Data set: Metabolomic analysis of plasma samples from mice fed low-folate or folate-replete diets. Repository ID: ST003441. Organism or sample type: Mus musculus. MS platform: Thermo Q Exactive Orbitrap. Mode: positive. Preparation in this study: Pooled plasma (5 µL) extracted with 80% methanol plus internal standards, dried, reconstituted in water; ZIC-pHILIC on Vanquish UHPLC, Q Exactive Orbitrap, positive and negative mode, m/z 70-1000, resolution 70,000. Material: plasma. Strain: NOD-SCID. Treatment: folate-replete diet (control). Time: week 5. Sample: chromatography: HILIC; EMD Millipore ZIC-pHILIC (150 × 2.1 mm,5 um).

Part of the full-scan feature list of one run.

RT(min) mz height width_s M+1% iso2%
1.62 810.599 5.5e7 22 52 -
1.62 834.599 3.2e7 18 51 21
1.62 84.396 7.1e6 16 - -
1.62 86.951 6.5e6 12 - -
1.62 732.553 6.0e6 21 46 -
1.62 772.583 4.1e6 22 54 -
1.62 84.283 4.1e6 9 - -
1.62 87.175 3.5e6 12 - -
1.62 735.572 2.6e6 20 21 -
1.62 90.066 2.5e6 18 - -
1.62 84.395 1.8e6 16 - -
1.62 794.603 1.8e6 18 51 -
1.62 744.553 1.7e6 21 47 -
1.62 86.950 1.6e6 10 - -
1.62 92.732 1.5e6 18 - -
1.62 792.587 1.4e6 13 - -
1.62 90.177 1.3e6 17 - -
1.62 860.613 8.7e5 14 39 -
1.62 798.597 8.2e5 23 - -
1.64 762.589 1.2e7 25 17 -
1.64 87.399 6.2e6 23 - -
1.64 703.573 5.5e6 25 - -
1.64 768.588 1.8e6 20 - -
1.64 312.326 8.9e5 12 - -
1.64 818.604 8.1e5 14 50 -
1.64 824.614 7.5e5 18 - -
1.66 770.566 1.2e6 17 - -
1.68 746.567 1.4e6 16 38 -
1.68 310.310 1.1e6 16 - -
1.68 744.589 9.9e5 21 - -
1.68 746.604 8.6e5 20 - -
1.70 787.602 6.6e7 26 37 11
1.70 761.586 4.3e7 26 - -
1.70 812.612 1.9e7 25 - -
1.70 125.000 3.4e6 6 - -
1.70 87.511 3.0e6 23 - -
1.70 800.615 2.5e6 28 - -
1.70 704.577 2.2e6 23 - -
1.70 838.628 2.2e6 21 39 -
1.70 84.620 1.8e6 21 - -
1.70 87.398 1.5e6 23 - -
1.70 87.509 7.8e5 29 - -
1.72 393.286 2.0e7 16 23 3
1.72 263.237 1.4e6 15 29 -
1.74 282.279 3.1e7 14 18 2
1.74 376.259 1.5e7 16 22 -
1.74 734.568 4.7e6 23 - -
1.74 701.558 2.2e6 21 50 -
1.74 279.232 1.3e6 13 - -
1.74 553.406 1.2e6 15 - -
1.74 327.008 1.0e6 10 - -
1.74 265.252 9.1e5 9 - -
1.74 254.248 7.7e5 11 - -
1.76 280.263 1.0e7 15 18 -
1.76 813.618 8.6e6 25 44 17
1.76 550.387 3.4e6 22 31 -
1.76 538.387 2.2e6 24 - -
1.76 256.263 1.5e6 17 - -
1.76 585.270 1.2e6 11 - -
1.76 774.596 1.2e6 23 48 -
1.76 329.005 8.4e5 14 - -
1.76 453.368 7.7e5 13 - -
1.78 184.073 2.2e7 35 6 1
1.78 570.355 3.0e6 22 - -
1.78 548.372 2.8e6 23 - -
1.78 239.164 1.4e6 10 - -
1.78 219.195 9.4e5 11 - -
1.79 125.000 3.8e6 10 - -
1.79 801.618 1.3e6 22 39 -
1.81 572.371 1.2e6 8 - -
1.81 813.680 1.0e6 80 - -
1.83 524.371 1.3e8 25 28 5
1.83 544.340 5.3e7 22 32 -
1.83 568.339 3.1e7 22 37 -
1.83 526.293 1.5e6 22 - -
1.83 571.359 1.1e6 18 - -
1.83 549.375 1.0e6 18 - -
1.85 522.356 8.6e7 24 29 -
1.85 191.164 5.9e7 10 11 1
1.85 546.356 1.7e7 23 32 -
1.85 115.112 1.4e7 9 8 -
1.85 280.136 2.8e6 17 21 -
1.85 552.403 2.7e6 28 - -
1.85 156.138 1.9e6 8 - -
1.85 208.191 1.7e6 10 - -
1.85 511.359 1.2e6 22 - -
1.85 520.299 1.1e6 24 - -
1.85 479.296 8.1e5 15 - -
1.87 173.154 4.0e6 9 11 -
1.87 539.390 8.8e5 16 - -
1.87 483.328 8.1e5 20 - -
1.89 502.293 1.7e6 22 36 -
1.89 454.293 1.6e6 24 - -
1.89 519.327 1.3e6 25 - -
1.89 158.154 1.1e6 13 - -
1.91 542.323 3.6e6 24 33 -
1.91 478.292 2.3e6 18 - -
1.91 228.196 2.0e6 23 - -
1.91 100.076 1.2e6 13 - -
1.91 90.066 1.0e6 8 - -
